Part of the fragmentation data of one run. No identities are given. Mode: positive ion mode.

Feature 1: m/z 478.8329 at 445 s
123.1159; 7
133.0887; 12
155.1015; 14
177.0956; 5
177.1126; 6
199.1308; 8
210.1192; 8
216.1468; 6
239.2399; 13
240.2403; 6
283.2607; 100
284.2686; 18
327.1371; 7
477.3174; 8

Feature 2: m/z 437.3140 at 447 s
89.0590; 26
95.0745; 14
98.9836; 60
109.1024; 21
116.9926; 13
133.0871; 17
199.1773; 16
239.2437; 16
253.2593; 13
283.2603; 100
307.2594; 13
375.2883; 13
377.2681; 15
435.3073; 26

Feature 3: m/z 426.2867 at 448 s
109.1071; 78
116.0903; 100
131.0827; 49
165.0897; 86
166.1004; 53
281.1979; 63
283.2643; 63
302.1402; 65
321.1444; 61
323.3114; 49
343.1374; 37
391.3571; 33
424.3578; 45

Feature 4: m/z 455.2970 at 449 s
93.0716; 4
142.1226; 5
201.9702; 7
205.1380; 6
215.1181; 4
284.2717; 6
313.2847; 6
334.2862; 5
381.2410; 5
395.7285; 4
408.4439; 9
446.2907; 13
453.3102; 8
455.2976; 100

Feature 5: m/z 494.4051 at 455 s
98.9842; 2
104.9924; 1
133.0840; 2
177.0858; 2
256.2454; 2
283.1401; 2
283.2631; 100
284.2675; 35
285.2736; 1
339.1929; 2
341.2662; 1
460.3699; 2
477.3835; 8
478.4998; 1

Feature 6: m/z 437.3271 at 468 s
81.0703; 3
95.0847; 2
98.9837; 55
116.9944; 3
131.0694; 3
267.1694; 4
295.2539; 3
301.2997; 4
315.3079; 2
378.1813; 2
381.2041; 3
435.2580; 2
435.3044; 4
437.3251; 100

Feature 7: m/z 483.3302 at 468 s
97.1032; 3
124.0821; 2
155.0151; 3
177.0002; 2
183.0331; 3
231.1503; 2
237.8537; 2
242.0410; 2
242.2914; 3
297.0897; 2
480.2701; 3
481.2748; 3
481.3488; 100
483.3326; 23

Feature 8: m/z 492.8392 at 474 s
89.0565; 14
123.1162; 7
133.0848; 10
138.1341; 7
146.0927; 10
177.1145; 19
199.1712; 13
215.0622; 10
227.2082; 9
255.2226; 8
297.2747; 14
311.2969; 100
312.3013; 16
362.2163; 8

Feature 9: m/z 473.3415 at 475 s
79.0470; 14
89.0607; 18
115.1134; 11
133.0831; 25
171.1350; 16
177.1108; 19
220.1227; 8
238.1492; 8
311.2977; 100
312.2876; 21
332.0896; 9
353.2136; 8
424.3575; 8
471.3283; 26

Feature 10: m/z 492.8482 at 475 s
87.0480; 4
89.0572; 11
133.0837; 19
171.1361; 5
199.1730; 8
221.0823; 4
227.2113; 4
228.2096; 6
297.2842; 6
311.2918; 100
312.3018; 20
325.1874; 4
491.3285; 5
492.8489; 6

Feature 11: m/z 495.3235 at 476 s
85.1021; 3
89.0586; 9
98.9856; 5
124.0803; 3
133.0885; 4
168.1020; 2
178.1164; 3
221.1412; 3
267.2675; 4
311.2312; 3
311.2945; 47
312.2997; 17
351.2037; 2
495.3233; 100

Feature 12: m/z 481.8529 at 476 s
86.0807; 13
89.0626; 15
145.0827; 11
166.0997; 11
188.1037; 10
224.0921; 11
227.1977; 11
311.2976; 100
312.2974; 29
387.2815; 10
443.2594; 9
463.3969; 18
480.1588; 10
480.3156; 11

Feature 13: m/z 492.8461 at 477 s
89.0598; 25
133.0877; 10
177.1155; 13
198.1850; 9
231.2195; 8
254.1489; 13
256.7839; 8
271.1739; 11
283.2747; 11
311.2932; 100
312.2990; 18
327.2040; 9
382.2177; 9
484.3253; 8

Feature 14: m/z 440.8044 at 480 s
114.0559; 59
127.1125; 45
149.9914; 43
156.0309; 73
162.9087; 75
193.1938; 57
226.2134; 64
311.2911; 86
312.2910; 50
338.3493; 61
364.8676; 91
425.3636; 55
438.5108; 80
439.2284; 100

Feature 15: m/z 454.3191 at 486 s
113.0586; 11
117.0929; 15
127.0384; 13
187.0318; 12
248.2459; 10
285.1915; 15
295.3470; 11
311.2983; 27
397.1492; 9
415.1011; 9
452.2752; 9
452.3307; 10
452.5104; 13
454.3181; 100

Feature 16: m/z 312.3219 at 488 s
88.0780; 39
111.1160; 22
135.1066; 49
149.1305; 31
161.1290; 30
162.9073; 28
270.2834; 100
271.2818; 88
274.0990; 26
276.2074; 32
280.1031; 22
310.2788; 49
310.3120; 23

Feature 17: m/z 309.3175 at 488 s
85.1021; 20
97.0876; 57
98.1020; 33
140.9626; 33
163.1491; 33
174.1036; 25
275.0960; 30
309.3142; 100

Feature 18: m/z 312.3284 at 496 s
85.1014; 4
269.3032; 3
270.2733; 3
270.3006; 6
276.2716; 3
310.3205; 3
312.3258; 100

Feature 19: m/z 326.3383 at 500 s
88.0773; 9
123.1182; 9
154.0919; 9
183.1391; 8
254.9025; 6
286.2231; 10
309.2815; 5
326.3416; 100

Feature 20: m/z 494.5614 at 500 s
87.0405; 5
98.9843; 14
109.0634; 6
183.1259; 9
339.2556; 3
341.0797; 6
394.0972; 4
429.2879; 3
430.3743; 4
433.2579; 3
433.3219; 5
436.3595; 3
437.2332; 4
494.5673; 100

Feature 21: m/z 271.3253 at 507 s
95.0849; 79
172.9506; 61
228.1432; 100

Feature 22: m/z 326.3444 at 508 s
100.9902; 9
123.0848; 10
174.9994; 10
212.9212; 12
225.8833; 6
266.1164; 10
274.0530; 4
284.2965; 100
285.2625; 4
286.3058; 6
310.2276; 8
313.1005; 5
324.2971; 8
326.3401; 67

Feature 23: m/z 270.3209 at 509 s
86.1055; 100
121.1011; 86
189.0343; 93

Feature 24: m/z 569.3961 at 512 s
87.0440; 6
129.0736; 6
138.0991; 5
173.1250; 7
173.1552; 17
176.1382; 6
185.1328; 7
214.1569; 8
269.7232; 6
272.1996; 6
311.2857; 6
418.8475; 7
566.5782; 6
569.4023; 100

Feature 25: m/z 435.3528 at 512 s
85.1019; 4
98.9842; 100
116.9879; 3
178.9996; 3
180.9792; 3
183.9927; 3
197.0121; 4
214.9768; 3
217.0042; 3
232.9930; 4
267.1724; 4
400.1248; 3
433.2724; 5
433.3088; 10

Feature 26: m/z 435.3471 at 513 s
85.1036; 3
98.9840; 100
113.1341; 2
116.9967; 15
145.1014; 3
197.0062; 3
198.9876; 5
210.9419; 3
213.0017; 4
247.0091; 3
267.1722; 8
281.1151; 2
284.0506; 3
433.2950; 17

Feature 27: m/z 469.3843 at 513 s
87.0416; 4
98.9858; 6
153.0046; 4
171.0168; 5
252.0408; 4
413.4120; 5
449.3449; 6
466.5369; 26
466.6574; 4
467.1664; 4
467.2652; 9
467.3374; 48
467.5353; 10
469.3865; 100

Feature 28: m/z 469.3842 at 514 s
118.0797; 4
187.0909; 4
274.1064; 4
275.1103; 6
288.1974; 4
322.9768; 4
341.2838; 4
423.3247; 4
466.3021; 4
466.5361; 15
467.2469; 5
467.3370; 38
467.5293; 10
469.3892; 100

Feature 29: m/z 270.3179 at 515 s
93.0693; 6
95.0860; 6
97.0992; 6
129.0699; 5
194.0971; 5
203.1779; 5
209.1860; 6
224.1937; 4
228.1301; 5
258.8620; 4
270.3167; 100

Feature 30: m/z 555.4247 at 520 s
109.1023; 8
197.1526; 7
217.1897; 7
227.2090; 17
228.2052; 12
255.2362; 6
300.3012; 11
322.9564; 9
535.5471; 7
552.3593; 7
552.3983; 12
553.3539; 8
553.8544; 7
555.4267; 100

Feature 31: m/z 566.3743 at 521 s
88.0747; 8
109.0868; 9
131.0750; 13
199.1730; 13
209.1134; 8
227.1999; 36
282.2760; 41
310.3086; 26
312.3221; 14
313.2002; 8
441.3455; 9
563.3970; 8
564.4030; 11
566.3720; 100

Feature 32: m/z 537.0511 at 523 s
99.0794; 16
117.0889; 33
175.1332; 23
212.2338; 13
224.1689; 12
244.1651; 22
256.2611; 15
265.2511; 18
282.2790; 100
283.2780; 26
389.2798; 15
429.3687; 19
534.4388; 13
534.5460; 12

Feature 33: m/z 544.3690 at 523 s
81.0312; 20
83.0855; 12
117.0954; 22
204.1535; 10
207.0816; 10
215.1341; 9
223.1444; 11
227.2066; 12
255.2378; 13
257.1898; 9
401.2810; 12
541.3966; 9
541.5541; 19
544.3640; 100

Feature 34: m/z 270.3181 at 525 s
95.0834; 5
211.2020; 8
270.3156; 100

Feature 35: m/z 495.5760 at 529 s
87.0449; 42
98.9853; 47
267.1841; 67
311.1112; 36
337.2098; 47
355.2132; 47
465.3842; 40
474.1318; 36
475.4102; 31
475.7317; 36
492.5475; 80
493.1653; 100
493.3919; 38

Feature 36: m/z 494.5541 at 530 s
98.9842; 81
120.0615; 69
133.0777; 72
143.0700; 88
182.1103; 69
237.1886; 91
284.7747; 56
296.8420; 81
325.2111; 75
351.3612; 72
374.9710; 81
452.7862; 69
475.4423; 78
478.4845; 100

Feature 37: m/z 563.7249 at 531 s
117.0910; 15
262.8472; 14
281.2899; 14
282.2806; 100
299.3087; 18
309.3254; 15
310.3124; 42
311.3176; 19
327.3376; 24
349.2634; 12
439.2743; 13
560.3918; 17
561.3156; 59
561.3878; 15

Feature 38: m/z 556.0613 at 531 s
81.0292; 34
99.0797; 19
117.0902; 47
175.1337; 74
186.1238; 66
233.1745; 22
247.2323; 14
255.1510; 14
283.2629; 14
291.2245; 15
553.2324; 15
553.3524; 34
553.4061; 100
554.4213; 44

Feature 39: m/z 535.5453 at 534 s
81.0707; 11
97.0647; 10
125.1032; 14
167.1414; 10
248.2532; 12
265.2526; 11
281.2938; 21
282.2794; 100
284.2167; 10
299.3110; 16
309.1091; 24
344.9589; 10
421.2398; 18
535.5446; 13

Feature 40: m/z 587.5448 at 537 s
117.0934; 9
175.1269; 7
191.1367; 10
245.9362; 8
310.2538; 7
311.3155; 8
352.2888; 6
412.9349; 7
475.9883; 9
549.5128; 9
558.0122; 13
571.4349; 7
585.3953; 14
587.5440; 100

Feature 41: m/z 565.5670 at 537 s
175.1396; 2
186.1225; 3
281.2981; 23
282.2806; 100
283.2824; 11
299.3043; 14
300.3110; 6
309.3261; 16
310.3105; 92
311.3130; 26
312.3164; 4
327.3370; 14
563.3687; 4
565.5698; 99

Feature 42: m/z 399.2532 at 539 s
101.0990; 15
141.1334; 10
143.0086; 11
191.1467; 10
199.0741; 62
203.1856; 8
217.0661; 7
227.0907; 7
281.3024; 10
299.1650; 74
300.1700; 13
376.9945; 9
397.1797; 17
399.2573; 100

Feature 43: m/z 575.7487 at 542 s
74.9524; 17
81.0333; 39
117.0895; 100
175.1324; 66
215.1493; 15
233.1766; 28
257.9261; 13
260.8626; 18
291.2201; 16
291.7194; 12
324.2942; 22
359.3480; 15
573.3695; 28
573.5211; 50

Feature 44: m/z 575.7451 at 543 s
81.0305; 24
99.0800; 18
101.0952; 10
108.0890; 12
117.0906; 100
175.1350; 33
178.1209; 11
186.1284; 12
233.1767; 21
349.2704; 10
482.3764; 10
573.3500; 10
573.3735; 13
573.5164; 26

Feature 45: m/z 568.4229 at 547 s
87.0458; 2
117.0908; 5
281.2939; 16
282.2790; 94
283.2823; 21
284.2846; 2
299.3065; 14
300.2993; 4
309.3278; 16
310.3119; 100
311.3125; 31
327.3351; 14
565.5666; 78
566.5724; 49

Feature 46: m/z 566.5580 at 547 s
117.0897; 6
146.1197; 2
175.1319; 7
281.2964; 15
282.2793; 100
283.2819; 14
284.2834; 3
299.3070; 20
300.3127; 5
309.3272; 13
310.3108; 93
311.3160; 18
327.3367; 21
328.3360; 6

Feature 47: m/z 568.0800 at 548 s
117.0901; 6
175.1365; 6
281.2959; 20
282.2795; 83
283.2841; 26
299.3062; 21
300.3087; 9
309.3266; 20
310.3104; 87
311.3131; 25
327.3380; 24
328.3410; 8
565.5664; 100
566.5690; 55

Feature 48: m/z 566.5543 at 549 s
117.0910; 3
281.2970; 15
282.2804; 100
283.2834; 19
299.3027; 17
300.3140; 4
309.3264; 13
310.2691; 2
310.3104; 90
311.3119; 19
312.3159; 3
327.3368; 21
328.3407; 4
563.3774; 3

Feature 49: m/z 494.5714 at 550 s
87.0447; 4
98.9852; 27
152.0407; 4
155.1497; 5
187.0353; 21
191.1857; 4
255.2299; 5
270.2903; 5
307.2187; 4
435.3621; 7
437.2378; 3
453.3315; 15
454.3616; 4
494.5644; 100

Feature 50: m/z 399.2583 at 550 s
98.9833; 15
101.0827; 13
101.0997; 15
199.0398; 9
199.0754; 36
200.0778; 14
209.0907; 8
225.0847; 7
299.1224; 7
299.1621; 100
313.0926; 14
397.2410; 20
397.3248; 16
397.4221; 9

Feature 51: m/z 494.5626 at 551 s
89.0571; 3
98.9837; 10
116.9922; 3
135.1258; 4
177.1120; 2
187.0325; 3
243.2915; 3
360.2466; 3
435.3604; 5
453.3331; 10
454.3429; 6
470.9733; 3
492.5651; 2
494.5692; 100

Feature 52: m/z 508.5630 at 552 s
117.0947; 47
157.1207; 47
183.1991; 44
243.2875; 44
254.2474; 66
256.2648; 100
283.1714; 44
284.3281; 53
338.2150; 63
362.3715; 54
379.8148; 42
505.4364; 41
506.3546; 39
506.5373; 80

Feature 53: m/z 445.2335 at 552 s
85.0483; 7
101.0972; 9
107.9638; 7
149.0225; 9
177.1071; 7
199.0757; 9
358.9631; 6
359.0190; 12
390.1844; 9
399.2564; 10
429.0897; 6
443.1907; 7
443.3273; 33
445.2398; 100

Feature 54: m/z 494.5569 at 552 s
87.0455; 7
98.9833; 40
116.9942; 4
129.0867; 3
187.0344; 16
255.2233; 3
267.1655; 4
268.1714; 4
285.2594; 3
435.3706; 6
449.3571; 3
453.3266; 10
454.3463; 3
494.5641; 100

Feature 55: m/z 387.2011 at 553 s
177.1045; 32
225.2025; 47
247.1550; 21
284.1508; 26
320.3064; 32
323.3105; 20
339.3379; 16
341.1790; 57
351.1782; 32
383.4414; 26
385.2594; 100

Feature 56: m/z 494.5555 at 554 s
87.0432; 13
98.9835; 100
116.9938; 17
123.1107; 13
187.0357; 11
267.1756; 23
270.3190; 14
435.3778; 21
437.3525; 17
453.3322; 42
454.3306; 16
455.3318; 12
457.3366; 17
492.5901; 17

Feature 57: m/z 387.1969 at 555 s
135.1153; 6
182.1053; 7
205.1985; 6
339.3542; 13
340.2179; 6
341.1894; 14
357.3077; 8
385.2519; 32
385.2863; 15
387.1962; 100

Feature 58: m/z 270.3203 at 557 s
184.1707; 4
189.1079; 6
210.2322; 4
228.2360; 4
270.3164; 100

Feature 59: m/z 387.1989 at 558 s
107.9643; 7
126.0687; 7
164.1514; 6
223.0615; 5
237.1473; 4
269.0587; 4
329.1530; 7
342.2064; 6
345.1244; 5
368.3722; 6
385.2554; 28
387.1974; 100

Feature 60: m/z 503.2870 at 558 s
87.0454; 31
97.1033; 43
98.9849; 33
121.0271; 35
168.0790; 33
250.9717; 45
289.1535; 30
344.9843; 29
353.2305; 37
399.2519; 31
457.2776; 69
500.4726; 51
500.5278; 58
501.3323; 100

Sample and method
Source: Homo sapiens
Acquired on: maXis
Study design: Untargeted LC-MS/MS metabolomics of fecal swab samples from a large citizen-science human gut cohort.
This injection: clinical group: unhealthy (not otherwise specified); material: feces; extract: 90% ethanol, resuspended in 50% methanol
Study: AmericanGut3K dataset
Repository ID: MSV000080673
